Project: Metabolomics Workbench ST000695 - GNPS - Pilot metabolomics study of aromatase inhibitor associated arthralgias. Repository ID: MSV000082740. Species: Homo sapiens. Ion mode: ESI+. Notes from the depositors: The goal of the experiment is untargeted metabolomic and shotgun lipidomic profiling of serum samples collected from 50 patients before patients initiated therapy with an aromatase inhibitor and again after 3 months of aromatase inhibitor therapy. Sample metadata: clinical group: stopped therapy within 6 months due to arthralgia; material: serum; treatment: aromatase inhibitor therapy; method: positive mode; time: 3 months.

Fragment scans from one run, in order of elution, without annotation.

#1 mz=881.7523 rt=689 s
Strong, > 25 %:
579.5321	580.5353	608.5668	881.7516
Medium, 5–25 %:
607.5598
Weak, ≤ 5 %:
552.5121	577.5225	578.5198	581.5397	582.5376	599.5032	606.5566

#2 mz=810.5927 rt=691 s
Strong, > 25 %:
537.4846	810.5930
Medium, 5–25 %:
184.0718	523.4686	551.4996	565.5156
Weak, ≤ 5 %:
369.3509	509.4580	565.5427	616.5151	666.4814	751.5185	751.5551

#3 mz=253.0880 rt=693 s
Strong, > 25 %:
59.0634	116.9685	195.0366
Medium, 5–25 %:
134.9774	253.0896
Weak, ≤ 5 %:
88.9378	114.9534	152.9888

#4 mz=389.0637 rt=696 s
Strong, > 25 %:
195.0362
Medium, 5–25 %:
116.9681	371.0542	389.0641
Weak, ≤ 5 %:
134.9784

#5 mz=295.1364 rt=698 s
Strong, > 25 %:
116.9680	195.0351	237.0824
Medium, 5–25 %:
134.9781

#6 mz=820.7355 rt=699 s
Strong, > 25 %:
575.5009	820.7345
Medium, 5–25 %:
521.4561	523.4705	547.4636	549.4765	549.4966	762.5997
Weak, ≤ 5 %:
184.0732	195.0326	237.2190	263.2352	519.4150	519.4415	535.4586	549.4574	551.4947	551.5207	561.4672	577.4996	577.5181	603.5544	743.6377	762.5736	785.6749	803.6619	803.6946

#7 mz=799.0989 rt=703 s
Strong, > 25 %:
217.0171	411.0457	605.0720
Medium, 5–25 %:
524.4746	525.4734	552.5014	553.5080	799.1023
Weak, ≤ 5 %:
393.0349	523.4674	587.0663

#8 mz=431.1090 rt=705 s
Strong, > 25 %:
195.0353	237.0827
Medium, 5–25 %:
116.9684	431.1094
Weak, ≤ 5 %:
134.9791

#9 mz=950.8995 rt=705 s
Strong, > 25 %:
677.6391	950.9020
Medium, 5–25 %:
551.4962	579.5321	649.6085
Weak, ≤ 5 %:
100.1125	537.4842	565.5162	593.5508	607.5657	645.9420	651.6037	663.6197	691.6566	705.6644	756.5392	879.7438	933.7594	947.7927

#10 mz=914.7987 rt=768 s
Strong, > 25 %:
914.8121
Medium, 5–25 %:
609.8611	610.8765	611.8767	612.8856	829.7303
Weak, ≤ 5 %:
59.0638	609.8908	613.8824	720.5495	832.5999	897.7355

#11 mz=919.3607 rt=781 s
Strong, > 25 %:
613.8884	614.8920	919.3521
Weak, ≤ 5 %:
612.8892	615.9033

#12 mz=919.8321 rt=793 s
Strong, > 25 %:
614.8954	919.8373
Medium, 5–25 %:
59.0630	613.8912
Weak, ≤ 5 %:
615.8963	834.5906

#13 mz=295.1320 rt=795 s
Strong, > 25 %:
116.9679	195.0357	237.0831
Medium, 5–25 %:
134.9779
Weak, ≤ 5 %:
152.9886

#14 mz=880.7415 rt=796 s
Strong, > 25 %:
579.5330	607.5624	880.7436
Medium, 5–25 %:
578.5216	580.5386	581.5371	606.5511
Weak, ≤ 5 %:
551.4955	551.5166	577.5153	593.5610	603.5353	605.5566	686.4381	877.9503

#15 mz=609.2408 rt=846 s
Strong, > 25 %:
195.0361	415.2087	609.2433
Medium, 5–25 %:
116.9681	217.0190	393.0320
Weak, ≤ 5 %:
415.2734

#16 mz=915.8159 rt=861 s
Strong, > 25 %:
915.8123
Medium, 5–25 %:
610.8730	611.8782	612.8839	721.5031
Weak, ≤ 5 %:
59.0649	613.8868	721.4489	830.7576

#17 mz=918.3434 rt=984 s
Strong, > 25 %:
613.8893	918.3469
Medium, 5–25 %:
612.8882	614.8827
Weak, ≤ 5 %:
614.9084

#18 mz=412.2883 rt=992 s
Strong, > 25 %:
217.0174	218.0208
Medium, 5–25 %:
232.9843	293.0032	311.0134	352.0368	395.2636
Weak, ≤ 5 %:
59.0525	87.0438	100.1128	175.1321	195.0329	196.0357	250.9903	310.9742	371.1696

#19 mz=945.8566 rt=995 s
Strong, > 25 %:
945.8562
Medium, 5–25 %:
59.0639
Weak, ≤ 5 %:
195.0409

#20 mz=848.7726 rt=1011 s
Strong, > 25 %:
575.4993	848.7661
Medium, 5–25 %:
549.4902	551.5009	577.5171	603.5377
Weak, ≤ 5 %:
576.5112

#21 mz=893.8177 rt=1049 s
Strong, > 25 %:
893.8195
Medium, 5–25 %:
59.0630
Weak, ≤ 5 %:
625.5094	699.5048	749.5172	808.5676	808.5976	828.6650	846.6495	846.6783

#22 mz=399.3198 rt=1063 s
Strong, > 25 %:
399.3253
Medium, 5–25 %:
59.0631	173.0951	199.0717	217.0162	256.9645	299.1606	338.9599	381.3141
Weak, ≤ 5 %:
81.0697	83.0882	95.0855	101.0993	109.1042	175.1118	195.0390	234.9004	245.1524	294.9624	296.2922	320.9455	339.0010	339.0517	339.1504	340.3523	356.9731	382.3676	382.3981

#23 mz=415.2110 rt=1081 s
Strong, > 25 %:
119.0857	415.2066
Medium, 5–25 %:
135.0862
Weak, ≤ 5 %:
155.0753	195.0341

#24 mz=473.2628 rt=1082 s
Strong, > 25 %:
195.0367	279.0947	473.2619
Medium, 5–25 %:
59.0621	116.9686
Weak, ≤ 5 %:
237.0750	298.9350

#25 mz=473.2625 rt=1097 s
Strong, > 25 %:
195.0345	279.0945	473.2652
Medium, 5–25 %:
59.0634
Weak, ≤ 5 %:
116.9707
